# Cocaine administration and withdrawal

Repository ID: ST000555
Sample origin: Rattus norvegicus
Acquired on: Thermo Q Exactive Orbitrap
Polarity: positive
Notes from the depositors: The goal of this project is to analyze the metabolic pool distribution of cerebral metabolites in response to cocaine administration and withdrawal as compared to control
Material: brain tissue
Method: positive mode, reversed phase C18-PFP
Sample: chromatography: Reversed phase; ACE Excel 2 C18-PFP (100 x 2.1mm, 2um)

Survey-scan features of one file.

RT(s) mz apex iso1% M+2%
36 814.7 5.1e4 - -
36 678.2 4.2e4 - -
36 749.0 4.1e4 - -
36 562.1 4.1e4 - -
36 696.8 3.9e4 - -
36 458.8 3.8e4 - -
36 882.7 3.4e4 - -
36 898.1 3.3e4 - -
36 864.4 3.2e4 - -
36 929.6 3.2e4 - -
36 568.6 3.1e4 - -
36 794.1 3.0e4 - -
36 845.1 3.0e4 - -
36 722.8 2.9e4 - -
37 510.8 1.3e5 26 -
37 243.0 1.2e5 - -
37 646.5 1.2e5 - -
37 578.8 1.2e5 38 -
37 410.8 1.2e5 - -
37 562.7 1.1e5 32 -
37 594.7 1.1e5 39 -
37 478.7 9.9e4 - -
37 85.1 9.4e4 - -
37 526.7 9.2e4 44 -
37 442.8 9.2e4 - -
37 730.6 8.8e4 - -
37 394.8 8.4e4 - -
37 662.7 8.0e4 - -
37 109.0 8.0e4 - -
37 462.7 7.6e4 - -
37 546.8 7.6e4 35 -
37 375.0 7.1e4 - -
37 223.1 6.7e4 - -
37 310.9 6.6e4 - -
37 678.6 6.2e4 68 -
37 610.7 6.1e4 - -
37 664.6 5.7e4 - -
37 834.3 5.5e4 45 -
37 850.5 5.4e4 55 -
37 782.7 5.3e4 56 -
37 614.6 4.9e4 - -
37 542.8 4.9e4 - -
37 687.7 4.9e4 - -
37 496.7 4.7e4 - -
37 762.4 4.3e4 - -
37 620.0 4.3e4 - -
37 435.9 4.2e4 - -
37 697.8 4.1e4 - -
37 816.3 3.8e4 - -
37 503.8 3.7e4 - -
37 983.9 3.6e4 84 -
37 726.9 3.6e4 - -
37 605.1 3.6e4 - -
37 552.0 3.5e4 - -
37 344.8 3.5e4 - -
37 883.6 3.3e4 - -
37 925.6 3.3e4 - -
37 886.6 3.1e4 - -
37 968.6 3.1e4 - -
37 544.9 3.0e4 - -
37 790.1 2.9e4 - -
37 818.8 2.9e4 - -
37 874.6 2.9e4 - -
37 718.8 2.8e4 - -
37 646.7 1.1e5 30 -
37 671.7 7.4e4 47 -
37 535.9 6.9e4 43 -
37 603.8 6.8e4 63 -
37 596.7 6.1e4 54 -
37 293.0 6.0e4 - -
37 284.0 6.0e4 - -
37 716.5 5.9e4 - -
37 578.1 5.7e4 - -
37 512.8 5.6e4 - -
37 368.0 5.5e4 - -
37 200.1 5.5e4 - -
37 884.7 5.3e4 - -
37 755.7 5.1e4 - -
37 960.0 4.9e4 97 -
37 519.8 4.9e4 - -
37 765.9 4.7e4 - -
37 528.7 4.7e4 - -
37 571.7 4.7e4 - -
37 598.8 4.7e4 - -
37 530.7 4.7e4 - -
37 987.2 4.6e4 - -
37 655.8 4.5e4 - -
37 564.7 4.4e4 - -
37 689.8 4.3e4 - -
37 784.6 4.2e4 - -
37 611.6 4.2e4 - -
37 666.9 4.1e4 - -
37 675.1 4.0e4 - -
37 906.1 3.9e4 - -
37 480.7 3.9e4 - -
37 589.6 3.9e4 - -
37 688.9 3.9e4 - -
37 628.5 3.9e4 - -
37 921.7 3.8e4 - -
37 787.7 3.7e4 - -
37 793.0 3.6e4 - -
37 890.6 3.6e4 - -
37 841.7 3.6e4 - -
37 781.9 3.6e4 - -
37 817.3 3.5e4 - -
37 617.7 3.5e4 - -
37 778.5 3.5e4 - -
37 996.0 3.5e4 - -
37 651.3 3.4e4 - -
37 877.5 3.4e4 - -
37 859.4 3.2e4 - -
37 995.0 3.0e4 - -
37 196.2 3.0e4 - -
37 641.3 2.9e4 - -
37 467.3 2.9e4 - -
37 232.1 9.8e4 - -
37 280.8 8.5e4 - -
37 926.5 7.3e4 - -
37 714.2 7.1e4 - -
37 998.8 6.9e4 - -
37 712.5 6.6e4 - -
37 943.7 6.5e4 91 -
37 580.8 6.3e4 - -
37 882.2 6.2e4 - -
37 555.1 6.2e4 - -
37 770.8 5.8e4 78 -
37 779.7 5.7e4 - -
37 735.9 5.7e4 - -
37 707.6 5.6e4 62 -
37 907.0 5.6e4 - -
37 947.3 5.5e4 - -
37 526.3 5.4e4 - -
37 811.3 5.3e4 82 -
37 525.5 5.2e4 - -
37 467.9 5.1e4 - -
37 523.9 5.0e4 - -
37 842.8 4.9e4 - -
37 790.6 4.7e4 - -
37 956.9 4.7e4 - -
37 977.5 4.7e4 - -
37 822.2 4.7e4 - -
37 919.9 4.7e4 - -
37 741.5 4.6e4 66 -
37 900.6 4.6e4 - -
37 607.6 4.5e4 - -
37 732.6 4.5e4 - -
37 720.0 4.5e4 - -
37 656.8 4.4e4 62 -
37 638.3 4.4e4 65 -
37 953.6 4.3e4 - -
37 585.7 4.3e4 - -
37 743.6 4.3e4 - -
37 750.6 4.2e4 76 -
37 543.9 4.2e4 - -
37 675.9 4.1e4 - -
37 699.9 4.1e4 - -
37 634.9 4.1e4 - -
37 805.6 4.1e4 - -
37 573.1 4.1e4 - -
37 616.5 4.0e4 - -
37 777.5 4.0e4 - -
37 873.1 4.0e4 64 -
37 861.2 4.0e4 - -
37 644.9 3.9e4 - -
37 923.7 3.9e4 - -
37 136.3 3.9e4 - -
37 681.7 3.8e4 - -
37 781.0 3.8e4 - -
37 739.7 3.7e4 - -
37 669.7 3.7e4 60 -
37 723.7 3.7e4 - -
37 966.3 3.7e4 - -
37 717.8 3.6e4 - -
37 682.6 3.6e4 - -
37 705.6 3.6e4 - -
37 722.6 3.5e4 - -
37 799.9 3.5e4 - -
37 550.5 3.4e4 - -
37 590.6 3.4e4 - -
37 637.6 3.2e4 - -
37 832.8 3.2e4 - -
37 757.0 3.2e4 - -
37 460.9 3.2e4 - -
37 696.2 3.1e4 - -
37 856.1 3.1e4 - -
37 955.8 3.0e4 - -
37 546.0 3.0e4 - -
37 801.7 3.0e4 - -
37 936.0 3.0e4 - -
37 471.8 3.0e4 - -
37 605.8 3.0e4 - -
37 745.6 2.8e4 - -
37 552.6 2.8e4 - -
37 835.1 2.8e4 - -
38 84.2 1.3e5 - -
38 262.1 9.2e4 - -
38 913.3 8.4e4 41 -
38 967.3 7.1e4 - -
38 100.1 6.8e4 - -
38 983.4 6.7e4 - -
